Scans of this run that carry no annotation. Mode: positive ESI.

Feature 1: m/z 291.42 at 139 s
291.42 / 999
291.46 / 506
232.30 / 414
273.39 / 214
250.33 / 158
291.39 / 90
251.29 / 90
274.38 / 83
105.14 / 73
204.28 / 71
245.37 / 60
146.85 / 47
264.38 / 44
233.31 / 44
173.54 / 43
247.39 / 42
86.18 / 41
274.41 / 41
93.16 / 40
146.85 / 31
146.12 / 27
146.86 / 26
288.22 / 23
233.28 / 22

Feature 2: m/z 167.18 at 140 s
85.04 / 999
103.07 / 247
167.24 / 163
121.10 / 117
107.19 / 79
167.26 / 77
57.02 / 71
57.09 / 70
167.27 / 68
144.14 / 64
79.13 / 63
149.24 / 60
126.11 / 51
93.16 / 49
167.25 / 48
91.14 / 40
109.17 / 39
149.17 / 37
81.15 / 34
95.14 / 33
139.21 / 33
75.12 / 33
55.07 / 31
157.21 / 28
125.18 / 27
139.13 / 25

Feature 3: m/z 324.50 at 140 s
324.50 / 999
324.54 / 175
324.47 / 131
192.33 / 125
307.43 / 93
165.22 / 83
115.19 / 82
182.26 / 78
136.21 / 68
84.13 / 58
324.43 / 34
205.29 / 31
279.41 / 31
289.40 / 29
262.37 / 28
145.24 / 27
146.85 / 25
147.19 / 25
308.38 / 18
146.84 / 16
226.16 / 13
78.03 / 13

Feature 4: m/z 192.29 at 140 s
192.33 / 999
128.15 / 939
192.29 / 662
146.17 / 350
100.12 / 337
105.11 / 237
118.15 / 192
192.26 / 178
119.17 / 167
174.30 / 166
174.26 / 139
173.54 / 125
87.08 / 96
192.36 / 90
151.18 / 86
164.27 / 85
108.07 / 83
150.24 / 63
123.14 / 62
192.27 / 59
82.10 / 48
146.24 / 47
74.13 / 45
174.24 / 41
164.23 / 40
92.04 / 39
135.12 / 38
106.07 / 37
132.70 / 34
110.12 / 34
64.03 / 33
177.22 / 31
82.87 / 30

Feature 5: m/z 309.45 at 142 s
309.45 / 999
309.42 / 369
59.11 / 319
309.49 / 288
126.15 / 258
184.28 / 242
291.42 / 222
291.39 / 157
210.29 / 133
223.26 / 102
124.20 / 87
142.23 / 85
173.55 / 78
292.41 / 76
309.53 / 76
147.24 / 60
263.36 / 60
130.21 / 58
197.25 / 44
180.21 / 37
59.93 / 27
127.16 / 25
162.18 / 25

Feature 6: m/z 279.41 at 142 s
279.37 / 999
279.41 / 633
219.27 / 304
149.17 / 235
261.38 / 181
279.45 / 113
201.25 / 105
279.46 / 59
173.54 / 47
57.13 / 39
262.37 / 33
216.13 / 29
172.09 / 28
234.34 / 22
87.13 / 22
105.17 / 22
233.36 / 20
205.30 / 20
279.49 / 19
119.13 / 19
247.35 / 19
219.33 / 19
69.10 / 18
220.28 / 17
118.08 / 12
220.12 / 12
202.25 / 11

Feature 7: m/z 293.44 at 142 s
293.44 / 999
293.40 / 243
293.48 / 188
275.41 / 94
276.40 / 82
212.15 / 77
132.10 / 69
275.37 / 68
276.36 / 56
252.37 / 55
247.39 / 49
248.34 / 47
201.26 / 46
249.37 / 44
150.21 / 43
101.16 / 42
146.85 / 39
149.17 / 39
232.33 / 37
232.36 / 36
230.18 / 29
146.87 / 28
252.16 / 28
110.08 / 27
234.75 / 26
164.86 / 25
58.96 / 24
109.85 / 24
58.96 / 24
70.06 / 24
62.03 / 23

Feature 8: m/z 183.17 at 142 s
114.08 / 999
132.11 / 577
183.30 / 576
127.18 / 370
183.20 / 331
87.11 / 221
160.13 / 204
73.01 / 197
142.10 / 131
57.00 / 126
81.15 / 124
91.04 / 118
119.09 / 113
93.16 / 102
123.20 / 82
95.18 / 78
101.14 / 77
155.14 / 67
67.12 / 65
85.11 / 53
79.13 / 35
142.12 / 34
55.11 / 31
95.14 / 31
109.17 / 28
151.23 / 26
105.17 / 25
107.19 / 25
69.14 / 24
109.07 / 23
113.15 / 21
137.09 / 21

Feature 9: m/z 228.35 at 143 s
168.27 / 999
228.35 / 847
122.22 / 619
228.41 / 364
80.13 / 272
126.18 / 222
150.24 / 206
88.13 / 198
95.18 / 179
228.39 / 152
228.33 / 138
81.15 / 97
210.38 / 95
96.18 / 88
228.46 / 84
182.30 / 84
164.10 / 75
120.09 / 60
187.14 / 33
126.14 / 31
55.99 / 26
115.09 / 24
114.08 / 20

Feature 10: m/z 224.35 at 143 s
114.08 / 999
160.13 / 587
224.35 / 567
132.11 / 552
224.39 / 352
142.10 / 350
93.16 / 313
165.22 / 196
121.18 / 116
73.01 / 114
79.13 / 98
156.13 / 97
224.31 / 76
155.14 / 73
58.12 / 72
57.00 / 66
91.14 / 59
91.04 / 57
201.17 / 50
183.17 / 46
95.14 / 37
178.13 / 36
119.17 / 36
60.14 / 33
133.09 / 31
206.29 / 30
164.23 / 29
173.55 / 27
206.32 / 26

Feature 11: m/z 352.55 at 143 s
160.26 / 999
352.53 / 571
352.56 / 272
320.49 / 242
352.54 / 219
88.16 / 177
335.46 / 173
174.29 / 127
74.13 / 113
118.20 / 92
352.49 / 89
142.23 / 81
98.16 / 73
173.54 / 69
85.11 / 66
352.45 / 60
173.55 / 60
166.85 / 31
218.13 / 26

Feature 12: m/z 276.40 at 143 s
219.27 / 999
149.17 / 576
261.38 / 359
201.25 / 302
119.13 / 77
216.13 / 72
235.38 / 67
172.09 / 67
243.35 / 54
57.13 / 52
173.54 / 50
229.32 / 49
69.10 / 49
247.35 / 48
201.30 / 48
105.17 / 48
261.35 / 44
187.27 / 41
233.36 / 40
165.25 / 36
146.85 / 35
207.32 / 35
218.33 / 33
234.34 / 33
220.28 / 30
216.15 / 29
146.86 / 28
146.82 / 26
146.84 / 24
66.08 / 22

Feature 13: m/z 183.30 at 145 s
183.30 / 999
127.18 / 688
114.08 / 687
87.11 / 431
132.11 / 375
93.16 / 170
81.15 / 157
73.01 / 155
160.13 / 144
101.14 / 121
183.20 / 111
57.00 / 101
95.18 / 81
91.04 / 76
142.10 / 72
123.20 / 71
67.12 / 64
119.09 / 53
69.14 / 48
113.15 / 45
79.13 / 44
107.19 / 43
91.14 / 39
155.14 / 34
55.11 / 28
149.28 / 28
95.14 / 24
109.17 / 21
85.09 / 20
85.11 / 18
59.05 / 16
183.17 / 15
99.12 / 15
59.99 / 14

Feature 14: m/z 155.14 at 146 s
114.08 / 999
73.01 / 837
91.04 / 641
155.21 / 207
132.10 / 201
114.20 / 193
155.31 / 120
109.07 / 83
67.12 / 82
95.14 / 79
155.22 / 76
127.20 / 65
109.17 / 58
73.15 / 53
81.15 / 50
95.11 / 48
123.13 / 40
137.18 / 38
85.15 / 34
55.11 / 33
55.07 / 28
79.13 / 27
71.12 / 27
109.21 / 26
99.14 / 24
155.19 / 21

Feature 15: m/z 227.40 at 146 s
227.40 / 999
96.18 / 277
114.20 / 245
209.37 / 215
69.14 / 79
113.22 / 62
79.13 / 40
97.16 / 15
115.19 / 12

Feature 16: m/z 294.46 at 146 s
294.46 / 999
294.50 / 219
294.42 / 160
253.37 / 90
277.39 / 61
212.15 / 35
173.55 / 32
276.40 / 30
182.26 / 28
235.34 / 27
276.43 / 25
233.36 / 25
132.10 / 23
294.39 / 23
152.22 / 20
262.39 / 19
220.35 / 19
137.20 / 19
294.36 / 18
230.17 / 14
116.90 / 13
256.29 / 12
172.18 / 11
85.11 / 10

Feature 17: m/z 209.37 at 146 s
96.18 / 999
85.04 / 908
167.25 / 868
209.34 / 813
209.37 / 807
191.31 / 744
209.30 / 627
113.22 / 307
69.14 / 275
103.07 / 222
192.29 / 215
209.36 / 165
164.27 / 153
209.32 / 143
146.17 / 128
86.05 / 128
195.27 / 128
57.09 / 126
148.26 / 112
55.11 / 97
124.10 / 89
144.14 / 78
154.20 / 77
126.11 / 67
158.15 / 60
118.15 / 57
127.12 / 54
146.85 / 52
87.05 / 51
121.10 / 51
146.86 / 49
104.08 / 48
145.14 / 48
127.10 / 47

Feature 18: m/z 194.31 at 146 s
194.30 / 999
194.31 / 633
194.35 / 530
194.27 / 288
135.18 / 261
176.28 / 238
124.17 / 189
112.08 / 164
130.11 / 98
162.25 / 94
134.23 / 81
148.26 / 77
71.01 / 63
130.15 / 62
142.20 / 55
58.12 / 52
176.32 / 50
167.22 / 49
89.04 / 44
110.07 / 43
107.16 / 43
148.22 / 39
151.25 / 38
194.23 / 29
109.07 / 28
112.10 / 24
102.12 / 22
194.22 / 20
153.15 / 19
189.11 / 18
115.86 / 16
158.84 / 16
89.06 / 15

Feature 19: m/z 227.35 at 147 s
227.40 / 999
96.18 / 266
114.20 / 230
209.37 / 211
69.14 / 71
113.22 / 54
79.13 / 40
97.16 / 13
115.19 / 13

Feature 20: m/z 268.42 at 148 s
227.40 / 999
268.46 / 808
268.42 / 607
209.37 / 146
96.18 / 133
114.20 / 99
250.36 / 99
250.43 / 77
173.55 / 77
141.19 / 75
268.38 / 69
250.39 / 62
127.17 / 54
69.14 / 52
194.31 / 50
208.30 / 42
111.15 / 37
97.14 / 21
231.80 / 20

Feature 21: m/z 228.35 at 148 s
228.41 / 999
210.38 / 219
168.27 / 154
96.18 / 152
97.18 / 137
114.20 / 132
228.35 / 131
115.21 / 116
122.22 / 95
69.14 / 54
80.13 / 40
95.18 / 34
114.22 / 32
150.24 / 32
79.13 / 31
113.22 / 31
120.09 / 19
182.13 / 8
126.14 / 7
164.10 / 7
55.99 / 5
119.09 / 5

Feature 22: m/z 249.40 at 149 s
231.38 / 999
249.40 / 918
249.37 / 847
249.33 / 231
203.32 / 125
231.34 / 119
214.33 / 119
232.31 / 84
188.33 / 75
205.34 / 64
186.31 / 57
173.54 / 56
217.31 / 55
105.14 / 49
189.29 / 48
85.04 / 45
204.28 / 43
232.33 / 43
124.10 / 25

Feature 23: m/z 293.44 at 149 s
293.44 / 999
293.40 / 111
173.54 / 57
293.48 / 55
135.23 / 47
276.40 / 43
136.21 / 39
275.41 / 39
263.40 / 37
108.19 / 34
154.24 / 28
275.37 / 27
293.51 / 26
253.37 / 23
265.42 / 21
247.39 / 19
132.11 / 17
230.18 / 16
212.15 / 14
149.17 / 13
132.86 / 12
169.22 / 12
201.84 / 12
85.11 / 11
246.12 / 11
76.05 / 10

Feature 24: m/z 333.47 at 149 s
333.47 / 999
301.42 / 742
315.45 / 227
333.51 / 211
173.54 / 109
302.42 / 98
333.44 / 91
293.44 / 89
227.34 / 77
255.37 / 68
242.34 / 66
273.39 / 58
287.42 / 56
283.39 / 38
111.15 / 37
333.55 / 33
189.11 / 23
162.19 / 20
73.90 / 20
147.17 / 19
84.11 / 18
77.06 / 18

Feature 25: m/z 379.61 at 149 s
250.33 / 999
232.31 / 884
379.53 / 240
379.57 / 164
251.34 / 148
233.31 / 128
138.19 / 92
188.31 / 87
71.16 / 67
361.50 / 52
204.28 / 52
379.49 / 43
105.14 / 42
126.18 / 36
379.60 / 33
362.53 / 33
362.49 / 33
232.29 / 23
146.86 / 21

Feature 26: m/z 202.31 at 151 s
128.20 / 999
83.13 / 692
111.15 / 503
170.25 / 257
110.17 / 248
173.54 / 198
202.31 / 180
55.11 / 177
86.15 / 175
84.13 / 170
184.28 / 144
82.15 / 133
59.11 / 127
142.23 / 124
202.29 / 123
152.22 / 120
69.10 / 60
55.07 / 38
85.04 / 34
66.08 / 29
184.18 / 28
94.88 / 27

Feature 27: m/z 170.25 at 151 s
128.20 / 999
83.13 / 657
111.15 / 649
115.09 / 570
129.08 / 405
110.17 / 383
55.99 / 279
170.25 / 277
170.27 / 244
170.29 / 238
82.15 / 210
97.06 / 193
86.15 / 183
84.13 / 182
55.11 / 176
152.22 / 137
147.11 / 114
124.20 / 109
170.32 / 108
60.10 / 68
98.16 / 60
129.10 / 49
146.85 / 38
146.84 / 34
106.06 / 33
69.10 / 33
111.15 / 33
161.87 / 29
170.21 / 28
125.09 / 27
129.15 / 24
69.97 / 24

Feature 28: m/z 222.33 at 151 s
222.33 / 999
176.28 / 884
204.30 / 794
147.21 / 417
222.41 / 271
222.37 / 255
161.24 / 211
112.08 / 81
148.22 / 78
58.12 / 76
119.17 / 72
178.30 / 71
91.14 / 62
158.13 / 52
130.11 / 46
135.18 / 41
189.27 / 36
222.30 / 34
173.54 / 29
204.27 / 29
140.10 / 28
163.20 / 24
118.16 / 20

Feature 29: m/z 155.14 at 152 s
114.08 / 999
73.01 / 871
91.04 / 674
132.11 / 240
155.21 / 237
114.20 / 219
155.31 / 152
155.22 / 98
109.07 / 85
67.12 / 84
95.14 / 82
81.15 / 81
127.20 / 72
73.15 / 65
109.17 / 59
109.21 / 52
99.14 / 48
95.18 / 46
155.19 / 39
155.26 / 39
95.11 / 37
55.11 / 35
71.12 / 35
123.13 / 29
137.18 / 29
155.20 / 25
55.07 / 23

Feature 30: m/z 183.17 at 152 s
183.30 / 999
127.18 / 675
114.08 / 582
87.11 / 389
132.11 / 310
93.16 / 164
81.15 / 161
101.14 / 138
73.01 / 125
160.13 / 116
142.10 / 86
95.18 / 73
57.00 / 72
91.04 / 66
67.12 / 64
123.20 / 52
119.09 / 52
79.13 / 46
113.15 / 36
91.14 / 35
107.19 / 34
69.14 / 33
149.28 / 29
155.14 / 28
55.11 / 26
99.12 / 24
137.23 / 23
95.14 / 22
85.09 / 21
142.12 / 16

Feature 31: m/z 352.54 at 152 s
160.26 / 999
325.51 / 930
352.52 / 647
174.29 / 471
352.56 / 380
307.48 / 299
88.16 / 266
212.31 / 253
184.29 / 240
335.46 / 223
352.54 / 202
320.49 / 154
335.50 / 143
167.25 / 132
352.49 / 119
132.23 / 109
85.11 / 52
146.85 / 43
235.29 / 42

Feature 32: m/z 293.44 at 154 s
187.25 / 999
97.12 / 567
127.16 / 430
219.30 / 301
109.14 / 149
139.18 / 139
99.14 / 131
69.10 / 121
247.33 / 114
251.19 / 98
81.11 / 98
71.12 / 76
129.18 / 66
233.16 / 65
169.22 / 61
173.54 / 57
85.11 / 53
264.37 / 53
243.33 / 50
229.30 / 49
141.19 / 47
278.41 / 45
279.41 / 42
103.14 / 41
228.35 / 41
145.19 / 40
246.34 / 39
278.38 / 34
223.16 / 28

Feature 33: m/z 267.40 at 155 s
267.40 / 999
203.22 / 398
249.37 / 345
231.34 / 280
267.43 / 266
185.20 / 215
179.26 / 186
267.44 / 176
205.34 / 137
173.54 / 124
136.21 / 118
221.35 / 107
250.36 / 96
124.20 / 78
95.18 / 73
203.32 / 71
235.34 / 70
141.16 / 69
222.37 / 66
159.19 / 54
221.25 / 44
217.11 / 36
81.11 / 30

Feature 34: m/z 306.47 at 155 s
306.47 / 999
306.51 / 277
306.44 / 230
137.20 / 84
289.40 / 52
288.44 / 41
275.37 / 37
123.20 / 34
171.31 / 29
85.11 / 28
289.37 / 23
146.85 / 20
265.38 / 19
261.38 / 17
306.40 / 17
263.36 / 16
130.22 / 16
173.54 / 15
69.10 / 15
146.85 / 14
306.31 / 11
146.86 / 11
146.84 / 10
78.97 / 10
130.14 / 9

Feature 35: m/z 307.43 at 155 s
307.43 / 999
307.47 / 482
289.40 / 187
307.51 / 148
307.54 / 142
173.54 / 121
275.37 / 94
221.12 / 63
85.11 / 59
263.40 / 59
261.38 / 59
123.20 / 55
307.40 / 53
307.56 / 52
111.15 / 43
115.19 / 42
178.29 / 41
289.37 / 41
127.16 / 38
193.24 / 32
58.93 / 22
85.12 / 21

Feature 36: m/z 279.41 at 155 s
263.40 / 999
136.20 / 675
194.31 / 537
124.20 / 518
162.20 / 446
176.28 / 418
264.38 / 418
245.37 / 343
173.54 / 310
235.38 / 263
165.24 / 249
123.20 / 229
95.18 / 206
263.36 / 190
264.35 / 184
217.35 / 179
217.16 / 163
246.35 / 162

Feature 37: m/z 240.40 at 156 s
240.40 / 999
204.34 / 587
222.37 / 577
240.36 / 510
222.33 / 241
173.54 / 191
240.43 / 182
204.30 / 155
96.18 / 152
176.28 / 139
145.24 / 122
137.21 / 118
126.22 / 114
180.28 / 107
240.37 / 105
240.32 / 98
130.11 / 87
158.13 / 55
73.10 / 54
114.10 / 41
139.17 / 40

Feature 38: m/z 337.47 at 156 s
321.43 / 999
322.41 / 736
321.46 / 564
294.39 / 563
173.54 / 491
322.46 / 467
205.29 / 467
146.85 / 460
279.41 / 406
168.23 / 403
124.20 / 392
93.16 / 387
294.43 / 384
277.39 / 383
178.26 / 369
226.38 / 364
262.37 / 364
337.16 / 324
260.33 / 303
85.11 / 292
146.84 / 282
146.86 / 275
66.05 / 258
83.89 / 253
68.00 / 250

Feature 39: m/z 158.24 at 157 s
98.16 / 999
158.24 / 434
84.13 / 381
55.07 / 249
158.25 / 225
158.31 / 196
158.15 / 94
126.18 / 89
70.13 / 88
95.18 / 70
158.27 / 60
55.11 / 53
125.13 / 51
158.22 / 47
81.15 / 42
56.11 / 42
117.08 / 41
57.13 / 41
158.17 / 39
140.25 / 36
130.19 / 33
140.12 / 32
67.95 / 30
100.03 / 28
98.90 / 27
69.91 / 25

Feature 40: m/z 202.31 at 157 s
110.17 / 999
83.13 / 534
128.20 / 512
202.31 / 372
152.22 / 332
111.15 / 325
142.23 / 217
86.15 / 201
100.17 / 189
55.11 / 167
84.13 / 158
202.29 / 153
60.10 / 125
184.28 / 121
59.11 / 116
125.18 / 111
85.04 / 44
162.17 / 34
61.09 / 31
119.92 / 29
59.97 / 27

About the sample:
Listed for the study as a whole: Synechococcus, environmental samples
MS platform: Orbitrap ID-X
Study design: Interlaboratory comparison of LC-MS analysis of marine dissolved organic matter and algal extracts. Samples include algal extracts (A), a mixture (M), and dilutions/mixtures thereof, with blanks and QC mixes measured in triplicate in positive mode.
Preparation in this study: Solid-phase extraction (PPL) of marine DOM and algal extracts; LC-MS/MS on Orbitrap ID-X, positive mode, data-dependent MS2.
Method: Orbitrap ID-X, positive mode, MS2
Extract: PPL solid-phase extraction
Project: DOM Interlab-LCMS 2021 - lab13
